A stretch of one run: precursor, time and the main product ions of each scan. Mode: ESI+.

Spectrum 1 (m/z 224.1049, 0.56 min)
m/e: 108.048, 112.051, 116.053, 122.060, 123.061, 159.073, 162.056, 163.059, 164.078, 165.054, 182.956, 195.092, 200.221, 206.048, 206.092, 207.058, 207.096, 224.105
Abund: 5, 9, 5, 4, 4, 3, 100, 13, 5, 3, 3, 4, 4, 13, 88, 4, 9, 18

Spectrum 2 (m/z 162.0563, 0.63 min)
m/e: 120.084, 134.061, 143.956, 144.045, 145.048, 162.056
Abund: 5, 16, 8, 5, 6, 100

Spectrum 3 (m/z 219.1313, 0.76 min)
m/e: 86.098, 93.872, 112.075, 113.056, 116.037, 120.041, 132.104, 142.083, 144.003, 154.085, 171.985, 173.131, 178.997, 184.088, 194.946, 199.995, 201.128, 202.111, 214.950, 217.104, 219.131
Abund: 20, 23, 21, 22, 26, 30, 36, 22, 19, 19, 24, 88, 14, 17, 17, 20, 25, 45, 16, 98, 100

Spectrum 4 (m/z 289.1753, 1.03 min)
m/e: 99.098, 120.069, 126.092, 140.076, 144.104, 146.111, 154.089, 173.111, 185.049, 185.164, 217.877, 221.039, 226.046, 239.011, 242.012, 261.118, 270.101, 282.025, 283.066, 289.175
Abund: 10, 9, 25, 6, 33, 11, 14, 7, 10, 7, 6, 7, 5, 11, 8, 9, 6, 5, 14, 100

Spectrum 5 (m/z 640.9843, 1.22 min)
m/e: 81.032, 229.000, 254.922, 255.082, 324.828, 350.971, 386.160, 466.971, 481.147, 496.980, 533.012, 537.120, 552.939, 561.936, 562.006, 602.018
Abund: 64, 50, 58, 75, 44, 67, 100, 72, 64, 50, 50, 50, 50, 50, 47, 53

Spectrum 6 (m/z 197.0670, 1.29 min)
m/e: 97.041, 97.993, 140.045, 151.956, 152.100, 158.056, 172.982, 174.968, 197.068
Abund: 8, 7, 24, 6, 5, 9, 5, 4, 100

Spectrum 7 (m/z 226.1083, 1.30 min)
m/e: 111.080, 112.089, 127.039, 128.044, 139.962, 156.078, 156.975, 166.088, 181.947, 184.970, 185.970, 208.066, 208.115, 226.108
Abund: 4, 7, 14, 5, 10, 5, 7, 7, 7, 5, 7, 4, 6, 100

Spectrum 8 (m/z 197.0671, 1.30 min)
m/e: 84.956, 119.035, 136.937, 137.060, 140.046, 153.104, 158.059, 174.970, 179.109, 182.053, 197.069
Abund: 7, 5, 9, 5, 39, 13, 10, 12, 7, 11, 100

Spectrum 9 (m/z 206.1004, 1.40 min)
m/e: 84.961, 114.972, 116.052, 116.989, 117.057, 118.058, 128.059, 132.083, 142.062, 144.082, 146.058, 147.067, 159.094, 170.062, 188.070, 189.077, 190.076
Abund: 5, 4, 4, 3, 10, 6, 4, 4, 4, 8, 45, 13, 4, 10, 100, 9, 5

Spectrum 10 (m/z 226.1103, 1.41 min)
m/e: 90.947, 114.970, 120.079, 124.952, 126.055, 127.024, 159.863, 161.109, 164.077, 165.054, 174.899, 181.990, 182.078, 182.115, 202.980, 203.019, 204.965, 207.108, 208.092, 212.063, 226.107
Abund: 4, 4, 3, 4, 11, 4, 3, 4, 4, 3, 5, 5, 4, 4, 6, 4, 3, 3, 5, 5, 100

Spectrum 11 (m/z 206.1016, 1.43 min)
m/e: 99.042, 115.054, 117.068, 118.068, 144.082, 146.060, 147.063, 150.062, 159.088, 170.036, 170.061, 184.967, 188.072, 189.077, 201.004
Abund: 4, 6, 4, 13, 16, 59, 6, 3, 10, 3, 8, 4, 100, 6, 4

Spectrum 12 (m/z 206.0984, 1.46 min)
m/e: 118.063, 130.065, 132.081, 143.074, 144.078, 145.086, 146.059, 159.092, 160.075, 170.061, 188.024, 188.070, 189.072
Abund: 24, 4, 6, 5, 17, 4, 41, 15, 4, 4, 6, 100, 17

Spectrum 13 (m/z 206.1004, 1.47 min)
m/e: 118.062, 132.082, 142.062, 144.080, 146.061, 147.064, 159.089, 170.060, 184.971, 187.976, 188.070, 189.074
Abund: 12, 10, 5, 17, 28, 5, 6, 8, 6, 3, 100, 8

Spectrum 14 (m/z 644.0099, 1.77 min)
m/e: 183.958, 235.096, 248.913, 286.052, 299.051, 300.084, 311.952, 337.185, 346.890, 351.115, 398.981, 419.001, 435.977, 455.969, 467.084, 492.930, 511.106, 526.653, 528.067, 560.215, 580.075, 594.306, 611.188, 644.009
Abund: 8, 7, 9, 9, 6, 6, 7, 9, 7, 7, 7, 6, 6, 8, 6, 8, 6, 10, 10, 6, 9, 6, 8, 100

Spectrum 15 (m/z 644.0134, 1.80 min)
m/e: 228.907, 232.920, 236.126, 249.004, 254.921, 283.903, 297.051, 326.844, 327.389, 333.084, 334.167, 338.128, 355.030, 368.899, 380.145, 401.067, 414.738, 418.128, 419.763, 421.344, 451.123, 459.542, 482.363, 531.730, 536.846, 556.080, 562.082, 602.019, 642.018, 644.011
Abund: 7, 7, 7, 6, 6, 10, 9, 8, 10, 6, 8, 9, 6, 8, 7, 7, 7, 7, 8, 12, 10, 10, 8, 6, 6, 7, 8, 20, 10, 100

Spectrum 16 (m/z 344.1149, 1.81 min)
m/e: 105.034, 130.093, 146.094, 167.068, 169.062, 169.098, 179.016, 181.052, 181.081, 186.093, 191.068, 193.036, 194.039, 195.022, 196.030, 196.110, 197.056, 204.017, 205.082, 206.035, 206.094, 207.014, 208.035, 210.037, 216.054, 221.059, 229.092, 237.058, 238.069, 239.056, 250.035, 256.067, 280.099, 303.000, 309.846, 326.105
Abund: 6, 12, 6, 8, 7, 8, 8, 8, 6, 6, 6, 6, 23, 9, 7, 6, 8, 12, 10, 11, 22, 9, 7, 7, 6, 9, 6, 100, 7, 6, 8, 8, 9, 7, 8, 19

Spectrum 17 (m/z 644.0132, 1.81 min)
m/e: 121.879, 176.968, 208.018, 249.105, 250.114, 277.090, 307.069, 309.077, 325.036, 328.093, 352.217, 359.004, 361.097, 380.045, 416.196, 431.036, 452.810, 452.956, 459.976, 506.772, 507.932, 509.079, 511.448, 547.210, 582.018, 601.982, 602.018, 603.015, 617.263, 640.997, 642.000, 644.012
Abund: 8, 8, 7, 7, 8, 10, 9, 7, 7, 13, 8, 6, 9, 6, 12, 12, 6, 10, 6, 6, 8, 6, 9, 5, 7, 6, 14, 7, 8, 14, 8, 100

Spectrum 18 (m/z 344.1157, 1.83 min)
m/e: 104.069, 115.056, 148.040, 161.061, 163.076, 174.113, 176.076, 176.998, 177.053, 179.018, 181.087, 183.047, 184.133, 194.043, 195.012, 198.052, 204.029, 205.084, 207.114, 208.108, 210.111, 222.042, 225.058, 237.057, 238.069, 239.075, 270.109, 280.092, 286.140, 288.072, 290.066, 306.900, 311.132, 315.134, 326.107, 344.116
Abund: 4, 5, 3, 3, 4, 5, 3, 4, 4, 3, 13, 4, 5, 10, 4, 5, 5, 9, 6, 4, 4, 6, 9, 100, 12, 7, 4, 4, 3, 3, 5, 5, 4, 4, 20, 6

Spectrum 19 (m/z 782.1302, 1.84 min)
m/e: 117.073, 144.080, 145.082, 156.061, 161.108, 162.092, 162.112, 232.018, 330.761, 332.103, 345.092, 348.414, 413.075, 422.173, 445.130, 451.981, 455.951, 464.981, 470.472, 487.803, 487.842, 502.311, 540.016, 577.085, 597.837, 598.034, 599.000, 622.032, 645.828, 673.847, 687.506, 687.915, 732.183, 735.962, 756.924, 779.196
Abund: 4, 100, 18, 7, 83, 5, 10, 4, 7, 4, 5, 7, 8, 4, 3, 4, 3, 4, 5, 4, 4, 4, 4, 4, 5, 4, 4, 29, 6, 4, 7, 4, 4, 5, 3, 4

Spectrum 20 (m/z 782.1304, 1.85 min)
m/e: 118.067, 144.032, 144.082, 161.107, 162.110, 163.114, 269.929, 372.066, 395.963, 403.987, 571.944, 622.029, 623.024, 650.049
Abund: 3, 3, 100, 57, 5, 4, 3, 4, 3, 5, 3, 28, 8, 4

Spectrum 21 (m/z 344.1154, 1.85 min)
m/e: 114.854, 115.052, 148.036, 163.066, 174.018, 175.044, 175.086, 181.085, 186.090, 187.040, 194.038, 195.048, 195.107, 196.048, 200.165, 205.097, 206.080, 207.012, 207.106, 207.118, 208.013, 208.108, 210.109, 216.103, 225.059, 227.107, 231.063, 236.015, 237.057, 238.061, 246.124, 252.068, 258.089, 285.152, 326.104, 327.096
Abund: 5, 6, 5, 5, 10, 6, 8, 15, 8, 7, 14, 6, 10, 7, 5, 6, 5, 5, 8, 9, 6, 5, 11, 6, 18, 5, 7, 5, 100, 23, 12, 5, 6, 5, 20, 6

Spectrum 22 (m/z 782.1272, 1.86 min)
m/e: 144.080, 145.086, 156.064, 157.061, 161.108, 162.109, 352.947, 357.119, 391.101, 402.176, 505.110, 621.976, 622.035
Abund: 66, 7, 3, 3, 100, 9, 3, 3, 4, 4, 4, 3, 31

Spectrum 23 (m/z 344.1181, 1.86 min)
m/e: 86.006, 121.105, 163.068, 166.065, 173.022, 174.012, 175.044, 175.083, 176.031, 176.080, 178.077, 180.022, 181.084, 182.091, 183.099, 192.025, 193.135, 194.081, 195.104, 205.023, 205.083, 206.088, 207.011, 208.107, 227.076, 233.065, 237.058, 238.065, 239.076, 290.060, 295.170, 314.104, 326.099, 327.107, 327.198, 342.138
Abund: 5, 5, 5, 5, 4, 5, 5, 5, 7, 4, 4, 4, 9, 9, 4, 4, 4, 8, 7, 6, 6, 4, 10, 5, 11, 4, 100, 18, 5, 5, 4, 7, 17, 7, 4, 6

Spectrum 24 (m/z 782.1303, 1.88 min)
m/e: 144.080, 145.086, 161.107, 162.109, 188.088, 238.105, 261.083, 333.955, 347.967, 358.138, 413.967, 426.402, 430.075, 435.019, 450.009, 477.005, 477.990, 489.930, 491.111, 494.928, 508.834, 523.992, 531.991, 540.015, 567.058, 604.996, 622.030, 623.028, 624.481, 627.868, 644.008, 648.071, 655.538, 677.592, 690.651, 711.146
Abund: 100, 15, 97, 18, 7, 5, 4, 4, 4, 3, 3, 4, 4, 3, 7, 4, 3, 4, 3, 4, 7, 3, 3, 5, 5, 3, 29, 9, 3, 4, 3, 3, 3, 5, 3, 7

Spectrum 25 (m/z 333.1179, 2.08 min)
m/e: 92.029, 95.087, 129.102, 136.085, 141.002, 164.983, 181.029, 183.076, 186.100, 186.151, 188.073, 202.084, 217.036, 227.201, 229.145, 231.081, 244.116, 247.141, 251.017, 253.069, 255.919, 257.098, 285.071, 285.103, 287.194, 289.174, 296.154, 303.083, 304.097, 319.117, 331.158, 333.115
Abund: 6, 5, 7, 6, 6, 5, 8, 8, 10, 7, 8, 7, 6, 14, 6, 9, 7, 6, 7, 6, 6, 6, 9, 5, 7, 6, 8, 6, 6, 7, 5, 100

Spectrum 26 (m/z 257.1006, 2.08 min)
m/e: 86.098, 96.053, 128.065, 133.083, 153.001, 158.076, 162.058, 165.051, 171.017, 171.175, 178.092, 183.057, 186.991, 189.023, 197.130, 199.808, 212.035, 215.925, 217.045, 220.095, 229.085, 232.978, 235.054, 257.098
Abund: 7, 11, 9, 7, 7, 12, 9, 14, 11, 16, 14, 9, 8, 7, 7, 6, 27, 6, 8, 7, 5, 7, 7, 100

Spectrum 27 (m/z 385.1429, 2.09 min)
m/e: 123.043, 132.105, 158.031, 158.124, 174.084, 175.076, 179.020, 180.952, 181.086, 182.085, 188.067, 193.054, 194.040, 195.051, 196.054, 200.124, 205.090, 206.094, 207.011, 207.093, 208.013, 210.041, 221.107, 222.115, 225.060, 227.069, 237.060, 238.059, 239.068, 314.101, 326.109, 327.067, 333.078, 366.128, 383.063, 385.147
Abund: 11, 7, 6, 6, 7, 7, 7, 7, 51, 6, 9, 7, 13, 7, 20, 6, 13, 10, 16, 7, 7, 6, 9, 11, 13, 8, 52, 8, 9, 35, 57, 6, 6, 6, 8, 100

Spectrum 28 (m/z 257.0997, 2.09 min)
m/e: 113.964, 132.102, 133.085, 142.042, 148.062, 169.072, 170.001, 173.095, 186.129, 189.014, 189.197, 190.946, 192.125, 212.038, 213.035, 216.057, 221.087, 226.124, 233.011, 239.049, 251.028, 257.099
Abund: 4, 5, 5, 7, 6, 4, 8, 9, 4, 6, 5, 3, 7, 4, 5, 5, 6, 4, 5, 4, 16, 100

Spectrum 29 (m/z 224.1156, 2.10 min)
m/e: 93.071, 96.045, 103.050, 121.046, 121.061, 122.910, 141.960, 150.093, 152.114, 152.929, 156.996, 165.058, 180.104, 194.087, 195.112, 199.087, 202.075, 204.931, 207.151
Abund: 100, 64, 55, 51, 47, 38, 66, 94, 66, 62, 47, 55, 72, 36, 62, 60, 49, 72, 36

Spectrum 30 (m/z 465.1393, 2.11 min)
m/e: 148.055, 185.133, 194.051, 202.962, 218.962, 239.957, 245.111, 247.057, 262.065, 265.102, 276.041, 276.133, 317.162, 317.208, 327.160, 329.105, 331.181, 349.001, 350.213, 355.048, 365.077, 371.162, 375.227, 380.003, 398.020, 407.656, 410.901, 418.186, 429.122, 431.174, 462.203, 462.234, 463.072, 463.122, 465.139
Abund: 5, 6, 7, 6, 5, 8, 11, 5, 7, 6, 9, 8, 5, 7, 4, 12, 4, 7, 8, 5, 7, 6, 6, 11, 6, 6, 6, 6, 6, 6, 5, 7, 4, 9, 100

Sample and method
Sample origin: Homo sapiens
Acquired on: maXis impact HD
Method: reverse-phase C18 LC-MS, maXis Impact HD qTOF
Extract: 90% ethanol-water
Material: stool (fecal swab)
Data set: American Gut Phase 1 - Metabolomics
Keywords: human, stool, fecal, metabolome
MassIVE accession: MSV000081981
